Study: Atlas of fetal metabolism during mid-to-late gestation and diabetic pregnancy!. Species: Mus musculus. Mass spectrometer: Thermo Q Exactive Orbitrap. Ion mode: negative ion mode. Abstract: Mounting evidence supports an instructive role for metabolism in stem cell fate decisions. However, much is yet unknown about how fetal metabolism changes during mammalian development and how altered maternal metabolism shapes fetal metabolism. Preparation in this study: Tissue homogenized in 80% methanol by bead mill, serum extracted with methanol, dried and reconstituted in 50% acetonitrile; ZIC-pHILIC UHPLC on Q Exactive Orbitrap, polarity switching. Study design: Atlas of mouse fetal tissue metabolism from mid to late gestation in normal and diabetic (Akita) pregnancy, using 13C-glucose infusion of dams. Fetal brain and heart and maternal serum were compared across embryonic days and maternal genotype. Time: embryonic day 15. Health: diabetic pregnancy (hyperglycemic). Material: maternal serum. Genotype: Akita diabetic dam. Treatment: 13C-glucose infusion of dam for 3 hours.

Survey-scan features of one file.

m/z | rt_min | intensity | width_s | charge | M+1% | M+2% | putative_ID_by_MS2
128.9952 | 1.34 | 5.8e5 | 1537 | - | - | - |
885.5461 | 1.40 | 2.1e6 | 17 | 1 | 54 | 18 |
971.5684 | 1.40 | 9.1e5 | 15 | 1 | 60 | - |
465.3020 | 1.40 | 7.5e5 | 17 | - | - | - |
866.5517 | 1.45 | 5.8e6 | 25 | 1 | 56 | 24 |
697.2881 | 1.45 | 5.4e6 | 20 | 1 | 41 | 11 |
653.2982 | 1.45 | 2.6e6 | 26 | 1 | 34 | - |
894.5826 | 1.45 | 1.3e6 | 31 | 1 | 51 | 26 |
762.5050 | 1.45 | 1.1e6 | 17 | 1 | 41 | - |
870.5828 | 1.45 | 9.5e5 | 25 | 1 | 61 | - |
485.2801 | 1.49 | 3.4e8 | 25 | 1 | 32 | 6 |
547.2802 | 1.49 | 9.5e7 | 25 | 1 | 32 | 7 |
325.1827 | 1.49 | 4.2e6 | 25 | 1 | 20 | - |
818.5520 | 1.49 | 2.4e6 | 34 | 1 | 53 | 30 |
842.5517 | 1.49 | 1.9e6 | 23 | 1 | 60 | 23 |
255.1908 | 1.49 | 1.7e6 | 11 | - | - | - |
339.1983 | 1.49 | 1.6e6 | 23 | 1 | 22 | - |
485.0014 | 1.49 | 1.4e6 | 23 | 1 | 38 | - |
470.2545 | 1.49 | 1.1e6 | 23 | 1 | 34 | - |
469.2468 | 1.49 | 9.4e5 | 19 | - | - | - |
121.3208 | 1.49 | 8.0e5 | 23 | - | - | - |
279.1089 | 1.49 | 7.4e5 | 28 | - | - | - |
311.2942 | 1.49 | 7.2e5 | 20 | - | - | - |
279.1853 | 1.49 | 6.9e5 | 14 | - | - | - |
335.1509 | 1.49 | 6.4e5 | 14 | 2 | 42 | - |
255.1764 | 1.49 | 6.2e5 | 14 | - | - | - |
281.1985 | 1.49 | 5.5e5 | 28 | - | - | - |
281.3021 | 1.49 | 5.5e5 | 28 | - | - | - |
283.2629 | 1.54 | 9.3e7 | 25 | 1 | 20 | 2 |
281.2474 | 1.54 | 9.0e7 | 25 | 1 | 20 | 1 |
327.2313 | 1.54 | 1.1e7 | 22 | 1 | 27 | 2 |
311.1673 | 1.54 | 4.7e6 | 19 | 1 | 17 | 5 |
303.2316 | 1.54 | 4.4e6 | 22 | 1 | 22 | - |
269.2476 | 1.54 | 2.0e6 | 25 | 1 | 22 | - |
485.3168 | 1.54 | 2.0e6 | 25 | 1 | 31 | - |
485.3910 | 1.54 | 2.0e6 | 23 | - | - | - |
485.2510 | 1.54 | 1.6e6 | 23 | 1 | 37 | - |
329.2470 | 1.54 | 1.5e6 | 22 | 1 | 23 | - |
227.2936 | 1.54 | 1.2e6 | 19 | - | - | - |
297.1514 | 1.54 | 1.2e6 | 25 | - | - | - |
280.2183 | 1.54 | 9.9e5 | 22 | - | - | - |
305.2468 | 1.54 | 8.4e5 | 22 | 1 | 29 | - |
485.3273 | 1.54 | 7.0e5 | 28 | - | - | - |
280.1979 | 1.54 | 6.7e5 | 28 | - | - | - |
309.2784 | 1.54 | 6.3e5 | 22 | - | - | - |
307.2631 | 1.54 | 6.3e5 | 25 | - | - | - |
298.9415 | 1.54 | 6.0e5 | 16 | - | - | - |
279.2449 | 1.54 | 5.8e5 | 16 | - | - | - |
301.2158 | 1.54 | 5.6e5 | 28 | - | - | - |
255.2317 | 1.58 | 2.9e8 | 22 | 1 | 18 | 1 |
227.2003 | 1.58 | 2.7e8 | 22 | 1 | 14 | 1 |
279.2318 | 1.58 | 1.1e8 | 22 | 1 | 19 | 2 |
253.2161 | 1.58 | 2.6e7 | 22 | 1 | 16 | - |
277.2161 | 1.58 | 1.1e7 | 22 | 1 | 20 | 6 |
447.1323 | 1.58 | 9.9e6 | 22 | 1 | 23 | - |
449.1481 | 1.58 | 6.4e6 | 22 | 1 | 22 | - |
342.2633 | 1.58 | 5.0e6 | 30 | 1 | 21 | - |
282.2789 | 1.58 | 4.5e6 | 33 | 1 | 24 | - |
280.3121 | 1.58 | 3.5e6 | 30 | 1 | 20 | - |
241.2160 | 1.58 | 2.3e6 | 22 | 1 | 16 | - |
297.2421 | 1.58 | 1.2e6 | 19 | - | - | - |
267.2318 | 1.58 | 1.2e6 | 19 | - | - | - |
251.2002 | 1.58 | 1.1e6 | 22 | 1 | 27 | - |
280.2840 | 1.58 | 1.1e6 | 30 | - | - | - |
269.2110 | 1.58 | 9.6e5 | 22 | - | - | - |
281.2971 | 1.58 | 7.6e5 | 16 | - | - | - |
249.1847 | 1.58 | 6.8e5 | 19 | - | - | - |
239.2003 | 1.58 | 6.6e5 | 14 | - | - | - |
281.1943 | 1.58 | 6.1e5 | 25 | - | - | - |
275.2003 | 1.58 | 5.9e5 | 16 | - | - | - |
280.2633 | 1.63 | 4.1e8 | 30 | 1 | 20 | 2 |
278.2478 | 1.63 | 8.3e7 | 30 | 1 | 19 | 2 |
292.2269 | 1.63 | 5.2e6 | 25 | 1 | 18 | - |
199.1689 | 1.63 | 3.5e6 | 19 | 1 | 15 | - |
205.1583 | 1.63 | 3.2e6 | 25 | 1 | 14 | - |
227.1622 | 1.63 | 2.7e6 | 19 | 1 | 14 | - |
255.1862 | 1.63 | 2.5e6 | 17 | 1 | 14 | - |
255.1242 | 1.63 | 2.2e6 | 28 | 1 | 18 | - |
227.1100 | 1.63 | 2.1e6 | 19 | 1 | 14 | - |
239.1640 | 1.63 | 1.9e6 | 19 | 1 | 18 | - |
225.1846 | 1.63 | 1.7e6 | 17 | - | - | - |
308.2944 | 1.63 | 1.7e6 | 30 | 1 | 22 | - |
485.1610 | 1.63 | 1.6e6 | 25 | - | - | - |
241.1797 | 1.63 | 1.5e6 | 22 | 1 | 20 | - |
227.2410 | 1.63 | 1.4e6 | 11 | - | - | - |
255.2429 | 1.63 | 1.4e6 | 17 | - | - | - |
227.2098 | 1.63 | 1.3e6 | 17 | - | - | - |
186.1120 | 1.63 | 1.3e6 | 33 | - | - | - |
237.1484 | 1.63 | 1.2e6 | 19 | - | - | - |
340.2476 | 1.63 | 1.1e6 | 30 | - | - | - |
271.2266 | 1.63 | 1.1e6 | 17 | - | - | - |
508.4704 | 1.63 | 9.9e5 | 17 | 1 | 31 | - |
276.2323 | 1.63 | 9.6e5 | 25 | 1 | 21 | - |
70.0658 | 1.63 | 9.6e5 | 30 | - | - | - |
213.1845 | 1.63 | 9.6e5 | 19 | - | - | - |
485.4075 | 1.63 | 9.4e5 | 25 | - | - | - |
197.1531 | 1.63 | 9.3e5 | 17 | - | - | - |
298.2371 | 1.63 | 9.1e5 | 22 | - | - | - |
279.1796 | 1.63 | 8.8e5 | 19 | - | - | - |
412.1874 | 1.63 | 8.4e5 | 17 | - | - | - |
185.1532 | 1.63 | 7.7e5 | 19 | - | - | - |
283.2111 | 1.63 | 7.0e5 | 25 | - | - | - |
281.1232 | 1.63 | 6.8e5 | 22 | - | - | - |
251.1277 | 1.63 | 6.7e5 | 22 | - | - | - |
326.2683 | 1.63 | 6.6e5 | 28 | - | - | - |
223.1690 | 1.63 | 6.5e5 | 19 | - | - | - |
227.1854 | 1.63 | 6.1e5 | 17 | - | - | - |
322.2374 | 1.63 | 6.0e5 | 33 | - | - | - |
536.5019 | 1.63 | 5.9e5 | 17 | - | - | - |
254.2478 | 1.67 | 2.2e7 | 28 | 1 | 17 | 1 |
385.1769 | 1.67 | 5.0e6 | 25 | 1 | 24 | - |
296.2581 | 1.67 | 4.5e6 | 25 | 1 | 24 | - |
280.2128 | 1.67 | 3.7e6 | 28 | 1 | 19 | - |
265.1070 | 1.67 | 3.1e6 | 25 | 1 | 19 | - |
280.1396 | 1.67 | 3.0e6 | 28 | 1 | 20 | - |
385.1640 | 1.67 | 2.9e6 | 25 | 1 | 30 | - |
324.2527 | 1.67 | 2.9e6 | 30 | 1 | 27 | - |
280.2794 | 1.67 | 2.7e6 | 30 | - | - | - |
294.2422 | 1.67 | 2.1e6 | 25 | 1 | 21 | - |
355.1663 | 1.67 | 2.0e6 | 25 | 1 | 20 | - |
280.3838 | 1.67 | 1.8e6 | 22 | - | - | - |
211.1324 | 1.67 | 1.6e6 | 17 | - | - | - |
227.2352 | 1.67 | 1.5e6 | 11 | 1 | 23 | - |
213.1481 | 1.67 | 1.2e6 | 22 | - | - | - |
280.3200 | 1.67 | 1.2e6 | 33 | - | - | - |
269.1386 | 1.67 | 1.1e6 | 22 | - | - | - |
255.3367 | 1.67 | 1.0e6 | 17 | - | - | - |
255.2800 | 1.67 | 8.2e5 | 36 | - | - | - |
278.1960 | 1.67 | 7.5e5 | 25 | - | - | - |
145.0489 | 1.67 | 7.1e5 | 19 | - | - | - |
209.1169 | 1.67 | 6.7e5 | 14 | - | - | - |
243.1954 | 1.67 | 5.9e5 | 17 | - | - | - |
215.1638 | 1.67 | 5.5e5 | 17 | - | - | - |
417.1536 | 1.72 | 1.3e7 | 22 | 1 | 25 | 4 |
314.2687 | 1.72 | 4.6e6 | 25 | 1 | 18 | - |
312.2531 | 1.72 | 4.5e6 | 22 | 1 | 16 | - |
310.2375 | 1.72 | 3.0e6 | 28 | 1 | 19 | - |
226.2162 | 1.72 | 2.4e6 | 25 | 1 | 23 | - |
401.1586 | 1.72 | 2.3e6 | 22 | 1 | 27 | - |
524.2753 | 1.72 | 2.0e6 | 25 | 1 | 34 | - |
253.1435 | 1.72 | 1.6e6 | 19 | - | - | - |
171.1374 | 1.72 | 1.6e6 | 17 | - | - | - |
429.1929 | 1.72 | 8.1e5 | 17 | - | - | - |
415.1382 | 1.72 | 7.5e5 | 30 | - | - | - |
187.1324 | 1.72 | 7.4e5 | 14 | - | - | - |
169.1217 | 1.72 | 6.5e5 | 17 | - | - | - |
280.2887 | 1.72 | 6.4e5 | 19 | - | - | - |
500.2752 | 1.72 | 6.2e5 | 22 | - | - | - |
157.1217 | 1.77 | 6.9e6 | 17 | - | - | - |
584.3541 | 1.77 | 6.5e6 | 28 | 1 | 29 | 7 |
628.3227 | 1.77 | 3.4e6 | 25 | 1 | 32 | 10 |
604.3228 | 1.77 | 2.5e6 | 25 | 1 | 37 | - |
155.1060 | 1.77 | 2.2e6 | 17 | - | - | - |
452.2761 | 1.77 | 1.9e6 | 22 | 1 | 32 | - |
582.3389 | 1.77 | 1.1e6 | 28 | 1 | 36 | - |
198.1848 | 1.77 | 1.1e6 | 22 | - | - | - |
480.3077 | 1.77 | 1.0e6 | 25 | 1 | 24 | - |
308.2219 | 1.77 | 9.8e5 | 25 | 1 | 22 | - |
326.2322 | 1.77 | 7.4e5 | 19 | - | - | - |
556.3228 | 1.81 | 1.7e7 | 25 | 1 | 32 | 8 |
199.0055 | 1.81 | 7.7e6 | 19 | 1 | 8 | 4 |
233.0754 | 1.81 | 6.5e6 | 14 | 2 | 20 | - |
580.3229 | 1.81 | 4.9e6 | 22 | 1 | 31 | - |
321.0421 | 1.81 | 2.7e6 | 19 | 1 | 18 | - |
328.2479 | 1.81 | 2.4e6 | 19 | - | - | - |
467.1580 | 1.81 | 1.7e6 | 14 | 1 | 20 | - |
280.1345 | 1.81 | 1.2e6 | 17 | - | - | - |
280.3262 | 1.81 | 7.0e5 | 39 | - | - | - |
361.2005 | 1.86 | 2.4e7 | 14 | 1 | 22 | 2 |
148.9508 | 1.86 | 4.5e6 | 19 | - | - | - |
143.1060 | 1.86 | 3.1e6 | 17 | 1 | 8 | - |
170.1170 | 1.86 | 2.3e6 | 19 | 1 | 10 | - |
343.1897 | 1.86 | 2.0e6 | 17 | 1 | 22 | - |
359.1847 | 1.86 | 1.7e6 | 17 | 1 | 23 | - |
409.2340 | 1.86 | 1.0e6 | 22 | 1 | 19 | - |
375.1797 | 1.86 | 9.7e5 | 19 | 1 | 25 | - |
363.2164 | 1.86 | 6.0e5 | 25 | - | - | - |
99.0435 | 1.86 | 5.8e5 | 17 | - | - | - |
345.2054 | 1.91 | 8.9e6 | 19 | 1 | 23 | 3 | Corticosterone, C21H30O4 [M-H]-
187.0055 | 1.91 | 4.7e6 | 17 | 1 | 8 | - |
239.1752 | 1.91 | 4.7e6 | 14 | 1 | 15 | - |
431.1327 | 1.91 | 2.0e6 | 17 | 1 | 24 | - |
227.1754 | 1.91 | 1.9e6 | 11 | 1 | 13 | - |
389.1953 | 1.91 | 1.6e6 | 19 | 1 | 25 | - |
232.0675 | 1.91 | 1.5e6 | 11 | 2 | 16 | - |
159.1010 | 1.91 | 7.9e5 | 14 | - | - | - |
465.1422 | 1.91 | 7.9e5 | 17 | - | - | - |
285.2057 | 1.91 | 7.5e5 | 11 | - | - | - |
142.0983 | 1.91 | 7.1e5 | 11 | - | - | - |
253.0707 | 1.91 | 6.2e5 | 17 | - | - | - |
280.2929 | 1.91 | 6.0e5 | 14 | - | - | - |
129.0904 | 1.95 | 6.7e6 | 11 | - | - | - |
377.2679 | 1.95 | 2.6e6 | 11 | 1 | 29 | - |
405.2628 | 1.95 | 1.8e6 | 11 | 1 | 27 | - |
514.2820 | 1.95 | 9.2e5 | 14 | - | - | - |
331.1901 | 1.95 | 7.4e5 | 14 | - | - | - |
283.1905 | 1.95 | 6.6e5 | 11 | - | - | - |
141.0904 | 1.95 | 6.2e5 | 17 | - | - | - |
213.1593 | 1.95 | 5.7e5 | 11 | - | - | - |
199.1437 | 2.00 | 5.3e7 | 8 | 1 | 10 | - |
129.0540 | 2.00 | 4.5e7 | 11 | 1 | 5 | - |
115.0748 | 2.00 | 3.2e7 | 8 | - | - | - |
407.2784 | 2.00 | 1.8e7 | 11 | - | - | - |
190.1433 | 2.00 | 1.3e7 | 11 | 1 | 9 | - |
254.1151 | 2.00 | 5.5e6 | 11 | 1 | 9 | - |
172.0963 | 2.00 | 4.1e6 | 8 | - | - | - |
393.2629 | 2.00 | 4.1e6 | 11 | - | - | - |
181.1330 | 2.00 | 3.1e6 | 8 | - | - | - |
347.2212 | 2.00 | 1.9e6 | 14 | 1 | 22 | - |
257.1746 | 2.00 | 1.5e6 | 11 | - | - | - |
377.1952 | 2.00 | 1.0e6 | 11 | - | - | - |
242.0115 | 2.00 | 8.9e5 | 11 | - | - | - |
378.2397 | 2.00 | 8.4e5 | 8 | - | - | - |
182.0443 | 2.00 | 8.0e5 | 8 | - | - | - |
300.1804 | 2.00 | 7.8e5 | 11 | - | - | - |
200.1276 | 2.00 | 7.6e5 | 25 | - | - | - |
271.1906 | 2.00 | 7.4e5 | 11 | - | - | - |
283.1174 | 2.00 | 7.4e5 | 11 | - | - | - |
267.1228 | 2.00 | 7.3e5 | 17 | - | - | - |
365.2316 | 2.00 | 6.3e5 | 8 | - | - | - |
127.0748 | 2.00 | 6.3e5 | 14 | - | - | - |
242.1386 | 2.00 | 6.1e5 | 8 | - | - | - |
172.1326 | 2.00 | 5.9e5 | 11 | - | - | - |
171.1010 | 2.00 | 5.7e5 | 22 | - | - | - |
157.0853 | 2.00 | 5.7e5 | 11 | - | - | - |
113.0591 | 2.00 | 5.6e5 | 22 | - | - | - |
135.0434 | 2.04 | 2.0e7 | 20 | 1 | 9 | - |
299.1123 | 2.04 | 1.2e6 | 17 | - | - | - |
192.0650 | 2.04 | 1.2e6 | 20 | - | - | - |
185.1279 | 2.04 | 7.9e5 | 20 | - | - | - |
131.0697 | 2.09 | 1.2e6 | 35 | - | - | - |
172.9898 | 2.14 | 2.3e7 | 23 | 1 | 7 | 4 |
103.0384 | 2.14 | 6.6e5 | 31 | - | - | - |
101.0591 | 2.19 | 2.9e6 | 45 | 1 | 5 | - |
148.9992 | 2.24 | 3.6e6 | 27 | 1 | 4 | - |
178.0494 | 2.24 | 3.1e6 | 45 | 1 | 11 | - |
115.0384 | 2.24 | 1.0e6 | 36 | 1 | 5 | - |
190.0528 | 2.33 | 5.7e5 | 48 | 1 | 10 | - |
121.0278 | 2.43 | 6.4e5 | 42 | - | - | - |
245.0919 | 2.43 | 6.3e5 | 42 | 1 | 13 | - |
188.9848 | 2.48 | 2.5e6 | 18 | 1 | 6 | 4 |
125.0340 | 2.48 | 6.6e5 | 34 | 1 | 7 | - |
117.0541 | 2.53 | 1.8e6 | 49 | 1 | 5 | - |
87.0436 | 2.69 | 2.8e6 | 40 | 1 | 4 | - |
151.0496 | 2.69 | 5.9e5 | 31 | - | - | - |
124.9897 | 2.79 | 8.5e6 | 31 | 1 | 2 | 4 |
202.0495 | 2.79 | 1.5e6 | 31 | 1 | 10 | - |
166.0527 | 2.95 | 2.7e6 | 81 | - | - | - |
85.0279 | 2.95 | 6.0e5 | 40 | 1 | 4 | - |
217.0023 | 3.10 | 9.4e5 | 44 | 1 | 5 | 31 |
103.0384 | 3.15 | 5.7e6 | 34 | - | - | - |
204.0652 | 3.15 | 5.5e6 | 37 | 1 | 12 | - |
111.0183 | 3.25 | 6.3e5 | 44 | - | - | - |
212.0009 | 3.41 | 1.1e7 | 25 | 1 | 8 | 4 |
87.0072 | 3.41 | 1.2e6 | 38 | 1 | 12 | - |
73.0279 | 3.51 | 6.9e5 | 41 | 1 | 4 | - |
89.0228 | 3.72 | 6.9e5 | 22 | - | - | - |
103.0384 | 3.83 | 1.6e7 | 31 | 1 | 5 | 1 |
166.0163 | 3.83 | 6.2e6 | 29 | 1 | 4 | 4 |
112.0499 | 3.83 | 6.3e5 | 38 | - | - | - |
181.0490 | 3.88 | 2.8e6 | 44 | 1 | 9 | - |
92.0328 | 3.88 | 2.1e6 | 10 | - | - | - |
90.0261 | 3.88 | 1.2e6 | 10 | - | - | - |
164.0701 | 3.94 | 6.3e6 | 34 | 1 | 9 | 1 |
90.0261 | 4.04 | 1.5e7 | 12 | 1 | 1 | 3 |
89.0135 | 4.04 | 1.4e6 | 13 | - | - | - |
89.0313 | 4.04 | 1.4e6 | 12 | 1 | 14 | 6 |
88.9999 | 4.09 | 1.4e6 | 18 | - | - | - |
186.0439 | 4.09 | 6.0e5 | 28 | - | - | - |
89.0228 | 4.14 | 1.2e8 | 15 | 1 | 0 | 10 |
92.0328 | 4.14 | 3.5e7 | 12 | 1 | 0 | 1 |
90.0261 | 4.14 | 1.8e7 | 37 | 1 | 0 | 2 |
187.0403 | 4.14 | 2.4e6 | 28 | - | - | - |
135.0646 | 4.14 | 1.5e6 | 34 | 1 | 6 | - |
190.0504 | 4.14 | 1.3e6 | 28 | 1 | 17 | 8 |
188.0437 | 4.14 | 6.7e5 | 28 | - | - | - |
89.0201 | 4.19 | 8.6e5 | 25 | 1 | 8 | 23 |
89.0149 | 4.19 | 8.4e5 | 12 | 1 | 8 | 23 |
89.0228 | 4.25 | 1.2e8 | 31 | 1 | 0 | 10 |
92.0328 | 4.25 | 3.4e7 | 28 | 1 | 0 | 1 |
91.0383 | 4.25 | 9.7e5 | 31 | - | - | - |
160.0598 | 4.25 | 5.7e5 | 50 | - | - | - |
166.0527 | 4.40 | 3.0e6 | 47 | 1 | 5 | - |
89.0452 | 4.46 | 9.8e5 | 25 | - | - | - |
116.0336 | 4.46 | 5.6e5 | 35 | 1 | 6 | - |
152.0005 | 4.51 | 8.1e5 | 19 | 1 | 4 | 5 |
119.0333 | 4.51 | 5.8e5 | 50 | - | - | - |
196.0712 | 4.51 | 5.6e5 | 35 | 1 | 10 | - |
89.0228 | 4.56 | 7.4e7 | 19 | - | - | - |
128.0336 | 4.56 | 2.0e6 | 32 | 1 | 12 | 6 |
103.0133 | 4.56 | 1.6e6 | 16 | 1 | 7 | - |
130.0856 | 4.62 | 1.7e7 | 41 | 1 | 6 | - |
89.0323 | 4.62 | 5.8e5 | 13 | - | - | - |
148.0421 | 4.72 | 1.8e6 | 9 | 1 | 9 | - |
146.9642 | 4.72 | 8.1e5 | 22 | - | - | - |
89.0228 | 4.77 | 2.4e7 | 19 | - | - | - |
178.0705 | 4.77 | 7.6e5 | 31 | 1 | 7 | - |
92.0329 | 4.83 | 5.9e6 | 22 | - | - | - |
148.0421 | 4.83 | 3.4e6 | 19 | 1 | 5 | 4 |
187.0708 | 4.83 | 1.6e6 | 28 | 1 | 21 | 17 |
146.0442 | 4.93 | 2.0e6 | 22 | 1 | 6 | 1 |
203.0811 | 5.03 | 6.5e6 | 31 | 1 | 12 | - |
124.9897 | 5.08 | 5.5e6 | 24 | 1 | 2 | 4 |
221.0652 | 5.08 | 1.9e6 | 25 | - | - | - |
222.0686 | 5.08 | 7.8e5 | 25 | - | - | - |
223.0720 | 5.08 | 5.8e5 | 27 | - | - | - |
224.0753 | 5.08 | 5.8e5 | 25 | - | - | - |
94.9790 | 5.24 | 2.3e6 | 187 | - | - | - |
325.0348 | 5.24 | 1.6e6 | 21 | 1 | 9 | 6 |
199.0360 | 5.29 | 6.9e7 | 34 | 1 | 5 | 1 |
399.0806 | 5.29 | 3.0e7 | 24 | 1 | 11 | 3 |
407.0663 | 5.29 | 8.7e5 | 30 | 1 | 12 | 5 |
163.0595 | 5.34 | 1.2e6 | 34 | 1 | 7 | - |
421.0627 | 5.34 | 9.6e5 | 40 | 1 | 11 | - |
621.1066 | 5.34 | 7.4e5 | 24 | 1 | 18 | 6 |
199.0041 | 5.34 | 6.9e5 | 30 | 1 | 5 | - |
199.1114 | 5.34 | 6.1e5 | 24 | 1 | 5 | - |
391.0630 | 5.44 | 2.4e6 | 24 | 1 | 16 | 5 |
191.0182 | 5.49 | 6.9e6 | 34 | 1 | 10 | 2 |
129.0176 | 5.49 | 2.7e6 | 37 | 1 | 7 | 2 |
116.0701 | 5.54 | 8.5e6 | 28 | 1 | 5 | - |
243.0610 | 5.54 | 1.2e6 | 31 | 1 | 11 | 3 |
94.9790 | 5.59 | 2.4e6 | 154 | - | - | - |
443.1051 | 5.59 | 9.1e5 | 31 | 1 | 16 | 4 |
221.0181 | 5.59 | 6.0e5 | 46 | 1 | 6 | - |
373.0011 | 5.69 | 8.9e5 | 34 | 1 | 14 | 5 |
166.0527 | 5.75 | 2.4e6 | 25 | - | - | - |
114.0544 | 5.85 | 3.0e6 | 19 | 1 | 7 | 2 |
180.0651 | 5.96 | 4.9e6 | 25 | 1 | 9 | - |
131.0445 | 5.96 | 9.1e5 | 28 | 1 | 5 | - |
88.0388 | 5.96 | 8.5e5 | 28 | 1 | 3 | - |
222.0969 | 6.17 | 6.0e5 | 22 | 1 | 9 | - |
173.0916 | 6.27 | 1.1e6 | 19 | 1 | 8 | - |
335.0481 | 6.43 | 5.1e6 | 16 | 1 | 10 | 1 | C10H7N8O6-
98.9652 | 6.54 | 1.8e6 | 9 | - | - | - |
80.9152 | 6.54 | 1.1e6 | 9 | - | - | - |
78.9173 | 6.54 | 9.3e5 | 9 | - | - | - |
246.9460 | 6.59 | 2.4e6 | 19 | 1 | 6 | 98 |
135.0282 | 6.65 | 4.1e6 | 50 | - | - | - |
260.9965 | 6.65 | 1.1e6 | 18 | 1 | 13 | 106 |
181.0702 | 6.65 | 7.1e5 | 27 | 1 | 15 | 8 |
167.0194 | 6.70 | 2.5e7 | 28 | 1 | 6 | - |
96.9681 | 6.70 | 2.5e7 | 12 | 1 | 1 | 40 |
208.9331 | 6.70 | 2.3e6 | 15 | - | - | - |
210.9302 | 6.70 | 9.0e5 | 12 | - | - | - |
225.0641 | 6.70 | 5.6e5 | 15 | - | - | - |
157.0351 | 6.74 | 2.4e7 | 15 | 1 | 4 | 1 |
217.0467 | 6.74 | 9.1e6 | 15 | 1 | 12 | 6 |
280.1025 | 6.74 | 5.7e6 | 15 | 1 | 28 | 17 |
193.0118 | 6.74 | 5.2e6 | 18 | 1 | 4 | 34 |
80.9152 | 6.74 | 2.7e6 | 15 | - | - | - |
286.1227 | 6.74 | 1.8e6 | 15 | - | - | - |
236.9615 | 6.74 | 1.7e6 | 18 | 1 | 3 | 95 |
223.0670 | 6.74 | 1.6e6 | 15 | - | - | - |
246.0559 | 6.74 | 1.2e6 | 34 | 1 | 8 | 44 |
245.0421 | 6.74 | 8.9e5 | 18 | 1 | 21 | 28 |
283.1125 | 6.74 | 7.5e5 | 15 | 1 | 26 | - |
114.0292 | 6.74 | 6.7e5 | 18 | - | - | - |
283.0286 | 6.74 | 5.5e5 | 12 | - | - | - |
308.0973 | 6.79 | 2.4e6 | 15 | 1 | 13 | - |
96.9681 | 6.84 | 2.7e7 | 18 | 1 | 1 | 37 |
118.0493 | 6.84 | 1.5e7 | 21 | 1 | 4 | - |
78.9173 | 6.84 | 2.4e6 | 27 | - | - | - |
203.0659 | 6.84 | 9.8e5 | 18 | - | - | - |
258.9810 | 6.89 | 7.6e6 | 21 | 1 | 23 | 98 |
265.0011 | 6.89 | 2.3e6 | 21 | - | - | - |
266.9992 | 6.89 | 2.2e6 | 21 | - | - | - |
262.9856 | 6.89 | 1.1e6 | 21 | - | - | - |
263.9890 | 6.89 | 9.5e5 | 21 | 1 | 23 | - |
261.9909 | 6.89 | 8.5e5 | 21 | - | - | - |
214.9488 | 6.89 | 7.2e5 | 12 | - | - | - |
195.0495 | 6.95 | 5.8e7 | 21 | 1 | 22 | 16 |
198.0595 | 6.95 | 8.0e6 | 18 | 1 | 25 | 17 |
201.0696 | 6.95 | 6.3e6 | 18 | - | - | - |
384.1010 | 6.95 | 9.6e5 | 21 | - | - | - |
382.1019 | 6.95 | 5.7e5 | 18 | - | - | - |
165.0388 | 7.00 | 4.9e6 | 24 | 1 | 8 | - |
383.0980 | 7.00 | 2.2e6 | 18 | - | - | - |
381.0703 | 7.00 | 1.7e6 | 18 | 1 | 11 | - |
389.1182 | 7.00 | 9.6e5 | 18 | 1 | 28 | 19 |
385.1039 | 7.00 | 7.7e5 | 18 | - | - | - |
386.1079 | 7.00 | 6.9e5 | 18 | - | - | - |
92.9264 | 7.00 | 6.8e5 | 33 | - | - | - |
375.1127 | 7.00 | 5.7e5 | 18 | - | - | - |
154.0605 | 7.05 | 1.1e7 | 18 | 1 | 5 | - |
214.9460 | 7.05 | 1.1e6 | 12 | - | - | - |
190.0308 | 7.05 | 9.5e5 | 21 | 2 | 14 | - |
282.0640 | 7.10 | 1.5e6 | 21 | 1 | 25 | 19 |
368.1061 | 7.10 | 1.3e6 | 45 | - | - | - |
215.0422 | 7.10 | 1.2e6 | 46 | 1 | 23 | 13 |
370.1130 | 7.10 | 8.9e5 | 45 | - | - | - |
215.0401 | 7.10 | 7.8e5 | 43 | - | - | - |
366.1071 | 7.10 | 7.6e5 | 48 | - | - | - |
221.0515 | 7.15 | 5.0e7 | 46 | - | - | - |
223.0485 | 7.15 | 1.7e7 | 46 | - | - | - |
219.0352 | 7.15 | 7.4e6 | 46 | - | - | - |
367.1031 | 7.15 | 2.9e6 | 45 | - | - | - |
222.0452 | 7.15 | 1.9e6 | 46 | - | - | - |
373.1233 | 7.15 | 1.7e6 | 45 | 1 | 27 | - |
214.9983 | 7.15 | 1.5e6 | 30 | 1 | 21 | 36 |
